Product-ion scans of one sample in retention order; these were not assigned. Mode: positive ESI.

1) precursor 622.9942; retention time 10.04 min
559.020:59 558.016:357 541.009:152 540.006:999 477.990:330 475.994:233 457.984:96 455.985:213 415.973:159 413.976:134 395.969:59 393.969:252 353.956:58 351.958:129 331.951:148 291.938:56 290.926:55 289.945:71

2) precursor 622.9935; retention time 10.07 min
559.023:56 558.015:323 541.006:118 540.006:999 477.989:347 475.995:217 457.979:72 455.987:195 415.975:131 413.974:147 395.969:58 393.969:243 353.956:60 351.960:92 331.953:137 291.939:69 289.943:78 269.936:57

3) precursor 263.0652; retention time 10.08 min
261.101:57 247.072:38 246.073:186 245.071:999 244.067:38 243.171:28 243.092:53 235.091:36 220.074:36 218.081:93 217.077:110 216.081:38 209.015:33 194.084:32 190.061:32 163.027:30 156.080:31 144.047:39

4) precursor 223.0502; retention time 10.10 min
214.985:53 210.011:263 209.958:53 209.011:999 208.034:176 207.098:50 207.031:748 194.997:62 193.003:46 192.006:141 190.999:346 171.034:48 171.012:85 163.970:81 151.111:58 151.023:52 149.023:48 122.085:43

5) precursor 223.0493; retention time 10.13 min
210.014:277 209.011:999 207.035:818 195.995:171 194.094:216 193.001:162 191.003:478 189.876:177 183.961:175 167.976:227 165.013:218 159.082:244 155.023:186 149.042:175 144.081:352 137.060:195 135.919:192 135.043:175

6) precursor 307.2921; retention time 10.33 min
305.301:669 292.149:756 269.222:718 268.097:679 234.086:883 225.016:679 224.194:708 205.142:688 193.151:669 189.096:708 187.072:756 151.070:708 137.098:766 132.081:728 117.069:999 109.116:718 107.047:883

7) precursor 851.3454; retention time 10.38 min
817.062:36 644.017:51 642.748:44 439.207:80 438.203:335 437.280:42 437.193:999 426.082:39 425.071:73 351.172:42 291.096:37 290.887:36 275.080:36 254.104:37 227.090:36 209.123:37 119.085:112 115.079:44

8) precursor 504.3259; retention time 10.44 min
487.323:103 486.340:489 461.280:70 403.006:64 354.198:62 333.167:62 320.186:65 262.179:66 232.153:83 163.147:62 154.042:68 153.044:148 152.057:999 137.061:80 135.087:66 121.063:120 111.084:62 100.079:60

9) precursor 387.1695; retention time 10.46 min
332.135:62 331.130:689 324.325:39 299.063:34 275.069:210 245.060:29 231.078:207 227.046:112 194.024:32 193.026:161 187.222:21 181.027:61 177.027:39 176.018:69 175.016:999 147.119:26 123.082:26 98.986:48

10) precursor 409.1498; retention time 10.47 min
407.241:236 347.193:170 311.310:255 291.005:187 284.227:181 280.160:191 274.145:170 226.007:168 209.014:193 177.004:172 176.022:236 174.978:164 174.011:172 173.009:200 171.014:999 158.982:228 155.023:249 153.004:168

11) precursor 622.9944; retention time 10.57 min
559.022:58 558.017:310 541.001:100 540.006:999 477.988:349 475.992:216 455.989:156 437.193:93 416.957:52 415.972:96 413.979:170 393.968:192 352.948:58 351.960:99 331.953:72 291.936:48 290.928:69 289.946:54

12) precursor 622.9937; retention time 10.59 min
558.018:297 541.006:119 540.005:999 478.988:69 477.989:372 475.995:166 457.980:51 455.984:206 437.192:85 415.973:99 413.978:156 393.970:186 353.956:63 351.960:87 349.965:52 331.955:107 289.946:65 269.936:58

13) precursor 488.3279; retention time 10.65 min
485.349:34 471.351:51 470.359:67 446.351:50 444.356:69 335.298:103 317.280:47 277.168:38 209.189:38 180.177:35 177.115:43 158.973:47 153.095:36 151.084:40 137.046:341 136.062:999 127.108:38 119.084:46

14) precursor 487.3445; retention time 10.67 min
485.338:35 470.356:39 444.341:51 352.317:55 335.296:160 259.143:38 241.186:36 237.017:40 193.149:33 192.990:36 183.062:35 147.007:40 137.046:407 136.871:39 136.062:999 127.114:42 123.083:76 109.069:38

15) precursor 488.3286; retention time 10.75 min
472.335:120 471.332:397 444.346:30 443.330:25 335.297:36 180.171:24 138.050:74 137.046:999 136.064:77 127.112:26

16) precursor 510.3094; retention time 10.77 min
472.323:805 453.147:768 451.203:879 386.871:805 351.059:722 327.075:796 324.186:972 269.126:999 253.151:832 253.072:805 240.964:759 238.158:722 227.122:740 210.085:832 181.134:925 177.112:777 159.028:888 133.084:786

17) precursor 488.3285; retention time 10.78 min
472.336:184 471.331:478 444.345:45 443.346:36 371.081:23 335.292:70 283.193:23 238.119:20 149.133:38 138.049:97 137.046:999 136.065:23 133.060:26 122.103:25 110.036:40 109.105:22

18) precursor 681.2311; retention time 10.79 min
635.253:413 622.022:447 618.970:423 603.023:413 591.270:841 483.161:403 452.210:466 442.253:456 439.343:461 438.203:749 437.195:764 427.228:500 381.278:403 381.185:403 343.138:451 330.015:480 321.241:999 304.060:442

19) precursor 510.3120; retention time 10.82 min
507.299:486 374.305:684 325.191:383 310.115:324 275.162:338 274.933:360 242.956:383 236.955:450 232.997:351 220.130:549 195.039:333 193.106:383 182.112:342 173.094:405 171.017:369 169.047:387 159.031:999 156.103:495

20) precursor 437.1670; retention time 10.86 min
402.206:484 390.181:945 327.019:585 307.193:703 303.105:999 277.240:532 259.099:467 212.107:462 203.111:516 197.026:516 193.988:462 193.032:521 171.012:559 126.077:473 125.071:543 122.960:462 117.070:505 110.105:677

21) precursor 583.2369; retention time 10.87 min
581.283:414 558.007:999 423.114:447 407.192:542 388.291:429 327.129:542 323.043:452 287.150:787 271.097:490 261.124:410 207.947:429 207.105:457 186.050:500 165.125:467 151.076:593 137.058:419 133.087:500 115.967:471

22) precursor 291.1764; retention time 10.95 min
289.141:35 251.214:37 250.191:273 249.184:999 234.135:35 233.153:308 229.168:69 226.156:36 219.145:46 203.152:66 203.107:46 199.086:39 173.101:43 166.105:36 162.135:35 151.072:50 149.009:44 111.071:40

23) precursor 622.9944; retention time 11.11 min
559.019:56 558.015:415 541.009:111 540.006:999 477.991:389 475.994:257 457.982:58 455.983:227 415.970:174 413.975:147 411.980:48 393.968:271 353.952:57 351.960:95 331.951:114 291.940:68 289.944:57 265.942:46

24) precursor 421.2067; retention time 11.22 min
419.284:92 418.338:77 383.298:88 382.277:70 333.121:100 321.144:999 291.116:65 264.218:67 259.173:71 221.053:189 203.044:115 183.094:92 171.074:76 164.993:66 163.071:72 146.982:445 129.034:93 125.113:70

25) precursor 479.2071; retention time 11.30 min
477.263:99 434.207:115 432.243:260 432.203:177 387.208:108 386.239:169 385.236:404 310.126:496 299.071:126 294.166:168 265.101:150 264.141:120 263.125:999 227.021:80 225.047:195 223.061:133 141.017:469 123.118:252

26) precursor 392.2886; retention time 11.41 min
390.295:428 362.173:116 351.050:125 348.323:103 348.151:113 332.147:106 313.167:167 305.245:113 250.178:688 236.162:999 215.111:109 190.965:113 167.034:112 163.096:118 138.056:130 135.042:121 123.119:154 99.066:151

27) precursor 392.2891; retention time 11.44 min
367.211:83 352.390:87 348.129:118 332.200:84 331.021:97 278.090:86 265.095:102 251.179:151 250.173:500 236.159:999 217.091:99 164.095:87 138.134:100 138.056:84 135.119:93 123.080:108 116.044:83 109.067:96

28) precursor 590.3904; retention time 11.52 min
588.552:154 587.545:360 573.397:240 447.263:115 351.293:126 292.236:261 291.233:999 273.224:90 248.210:366 247.206:930 209.115:195 177.112:136 165.092:177 163.110:88 147.079:91 135.081:172 133.086:506 121.065:218

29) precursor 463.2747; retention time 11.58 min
461.318:192 460.330:227 420.181:227 395.328:249 394.333:523 378.194:199 377.185:192 337.164:365 299.059:999 247.016:194 244.134:154 229.003:178 227.022:432 225.040:637 223.063:287 171.062:215 127.037:308 111.044:234

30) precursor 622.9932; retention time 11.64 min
559.020:57 558.018:342 541.011:146 540.004:999 478.989:71 477.987:394 475.994:222 457.984:70 455.989:215 415.972:177 413.975:133 393.970:253 351.959:114 331.956:147 329.961:64 289.943:54 287.952:53 269.939:81

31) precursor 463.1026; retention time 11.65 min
301.057:120 300.065:256 299.062:980 287.003:59 286.010:78 285.007:91 283.029:110 282.054:90 281.052:289 245.032:66 227.023:191 226.045:304 225.043:999 224.063:68 223.064:424 211.026:98 207.030:76 167.052:88

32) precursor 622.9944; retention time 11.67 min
559.025:75 558.018:437 541.011:142 540.004:999 479.000:77 477.988:483 475.999:237 457.983:69 455.992:195 415.973:179 413.977:171 393.971:304 391.970:100 351.960:165 331.953:122 291.934:82 290.929:86 289.942:104

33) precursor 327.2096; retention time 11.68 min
325.214:999 310.311:68 297.181:59 283.158:89 268.302:84 267.114:65 235.205:73 225.064:67 195.130:71 189.002:75 180.178:63 179.065:61 168.023:73 167.076:65 149.136:78 133.106:62 109.103:60 109.040:65

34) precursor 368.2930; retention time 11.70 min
333.279:999 315.272:218 305.283:234 226.179:264 225.190:414 207.177:391 193.163:193 189.163:287 180.176:528 165.129:216 163.148:244 161.131:222 147.120:352 121.103:333 119.085:317 111.081:192 109.102:444 95.089:374

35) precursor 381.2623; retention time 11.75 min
336.226:999 323.143:85 293.190:129 291.172:580 291.129:86 236.127:143 234.112:389 233.120:110 213.064:80 194.111:73 191.145:83 180.106:105 176.077:110 164.107:96 150.100:164 147.116:77 133.082:117 112.081:88

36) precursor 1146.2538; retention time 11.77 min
446.119:140 445.118:258 431.089:112 430.090:225 429.090:502 415.033:94 373.090:131 372.102:214 371.100:665 360.029:92 359.029:344 357.071:148 356.070:341 355.069:999 299.062:383 297.081:97 239.096:147 223.064:121

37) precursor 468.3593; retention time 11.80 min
466.534:999 465.260:54 433.143:44 422.252:42 323.118:78 293.145:44 283.176:78 242.927:48 242.293:65 241.110:46 224.981:48 209.168:46 193.083:99 181.082:62 180.177:47 140.066:45 137.126:54 133.082:64

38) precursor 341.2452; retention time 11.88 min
339.237:293 339.137:343 298.163:682 295.175:345 294.174:833 281.106:241 280.266:999 223.097:302 207.103:288 194.151:279 192.141:238 181.128:261 165.133:247 159.113:244 155.069:250 138.101:247 123.115:250 109.104:282

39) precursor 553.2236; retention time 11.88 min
551.638:421 551.383:742 550.625:609 534.390:267 419.187:518 373.083:317 355.068:837 303.026:508 300.064:463 299.059:569 286.012:258 285.013:590 281.051:263 225.043:607 224.063:275 223.064:999 119.087:235 119.063:248

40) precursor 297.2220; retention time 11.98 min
294.220:614 282.277:635 252.113:643 251.159:685 250.160:899 246.060:649 228.138:999 208.103:656 187.027:792 181.046:628 177.169:628 163.144:685 159.114:685 147.082:635 138.069:750 123.115:643 123.080:614 117.065:635

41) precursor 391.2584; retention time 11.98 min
389.309:474 389.263:632 346.315:559 346.207:418 335.191:497 228.020:576 225.044:672 208.107:395 207.028:435 201.095:519 193.080:491 165.093:446 164.115:463 149.024:999 140.962:525 139.075:407 127.077:486 111.080:508

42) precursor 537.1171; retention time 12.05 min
535.309:68 355.079:144 303.017:104 300.055:91 299.305:159 299.067:215 286.007:92 285.179:57 285.008:169 283.280:253 282.279:999 281.294:116 279.166:60 268.982:59 267.003:79 225.046:213 223.068:136 167.051:59

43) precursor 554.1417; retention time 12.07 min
551.636:99 359.026:99 357.069:176 356.070:285 355.070:865 303.020:250 300.062:175 299.062:825 286.010:177 285.007:675 282.050:90 281.051:173 268.979:99 266.998:132 226.045:108 225.042:999 224.064:180 223.063:912

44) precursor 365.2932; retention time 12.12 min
349.294:183 348.290:715 322.222:50 321.297:391 320.297:999 307.222:48 292.277:52 288.008:48 243.099:55 236.198:72 222.183:206 208.174:112 194.191:67 180.136:61 165.117:50 138.093:53 97.102:53 95.088:75

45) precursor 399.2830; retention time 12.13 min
397.206:269 360.975:189 343.176:231 337.355:209 337.227:267 336.227:999 316.231:187 291.165:440 265.109:222 263.137:325 256.132:218 234.111:236 232.133:234 213.978:198 205.116:225 193.083:191 186.127:187 156.140:354

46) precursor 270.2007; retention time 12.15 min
241.128:42 226.153:254 225.160:999 225.125:74 224.969:46 224.128:80 207.151:199 182.114:86 169.087:79 169.058:43 168.134:57 168.102:502 167.116:135 145.102:52 141.096:62 140.106:168 124.112:57 98.061:186

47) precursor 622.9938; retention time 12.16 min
621.434:68 559.016:61 558.016:259 541.009:95 540.004:999 477.988:406 475.995:191 457.982:89 455.986:145 415.969:134 414.971:57 413.977:110 395.972:70 393.971:250 331.953:65 309.953:61 289.943:86 287.948:56

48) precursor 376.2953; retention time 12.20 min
374.304:999 251.067:21

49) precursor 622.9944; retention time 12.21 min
558.014:376 541.007:120 540.006:999 477.995:278 475.993:242 457.991:95 455.992:183 415.972:185 413.974:227 393.972:196 352.948:75 351.967:68 333.954:78 331.952:116 323.276:73 322.271:292 289.947:100 125.990:74

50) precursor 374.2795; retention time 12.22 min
372.287:999 372.173:654 330.197:415 328.261:433 311.235:411 311.188:407 277.036:703 227.021:619 194.977:407 177.127:371 155.114:380 154.132:495 137.137:389 122.056:384 111.083:473 111.042:433 109.068:376 95.087:464

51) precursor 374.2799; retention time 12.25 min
372.184:486 355.345:502 344.178:480 330.215:480 324.143:524 317.205:800 295.048:535 257.080:651 247.016:999 228.996:651 227.058:513 187.145:557 175.143:508 151.113:502 149.091:618 139.042:751 138.104:458 109.099:811

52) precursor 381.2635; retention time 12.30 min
379.245:162 364.315:213 343.219:148 337.238:296 336.228:999 322.208:233 308.237:166 306.212:167 292.173:288 291.170:847 279.172:499 234.111:289 225.162:253 209.080:352 182.119:217 181.084:167 178.087:174 112.076:260

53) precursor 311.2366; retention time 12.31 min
309.327:999 296.303:488 295.236:397 268.184:484 268.150:921 267.143:556 264.159:465 237.114:543 234.117:629 227.168:484 225.159:456 215.771:388 203.037:420 197.081:406 184.089:438 171.118:429 121.103:474 101.100:515

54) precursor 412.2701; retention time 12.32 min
378.337:22 377.323:268 376.319:999 374.307:24

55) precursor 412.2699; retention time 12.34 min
378.325:28 377.322:216 376.319:999

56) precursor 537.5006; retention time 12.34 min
535.388:39 414.289:20 376.315:56 310.310:30 300.307:26 299.305:159 284.282:34 283.282:192 283.031:31 282.279:999 281.297:149 254.248:21 111.114:26

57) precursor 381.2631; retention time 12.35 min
379.259:121 366.383:143 364.318:286 343.213:137 337.224:126 336.326:261 336.230:978 322.215:151 296.197:128 291.172:999 279.172:242 250.148:162 236.129:188 235.152:167 234.112:317 225.166:246 206.089:117 112.077:135

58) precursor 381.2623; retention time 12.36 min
365.303:160 364.321:140 337.233:185 336.331:146 336.229:999 295.151:141 292.169:171 291.170:597 279.174:122 234.110:391 225.159:153 206.078:108 180.100:195 178.127:113 152.104:116 126.088:166 123.042:172 96.097:129

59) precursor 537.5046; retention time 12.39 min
461.269:22 376.316:41 310.307:26 300.311:58 299.306:206 283.282:142 283.032:25 282.280:999 281.295:158 239.152:21 235.128:22 177.112:20

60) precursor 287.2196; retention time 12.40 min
259.250:224 231.186:182 225.159:999 203.184:192 203.145:253 199.152:237 179.144:518 177.130:220 168.102:190 163.113:608 161.100:271 159.083:249 155.082:336 140.113:182 135.079:221 109.105:258 105.071:226 95.019:176

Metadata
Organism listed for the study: Colostethus panamansis
MS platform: maXis
This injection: medium: R2A broth; setting: ventral skin; extract: ethyl acetate
Project: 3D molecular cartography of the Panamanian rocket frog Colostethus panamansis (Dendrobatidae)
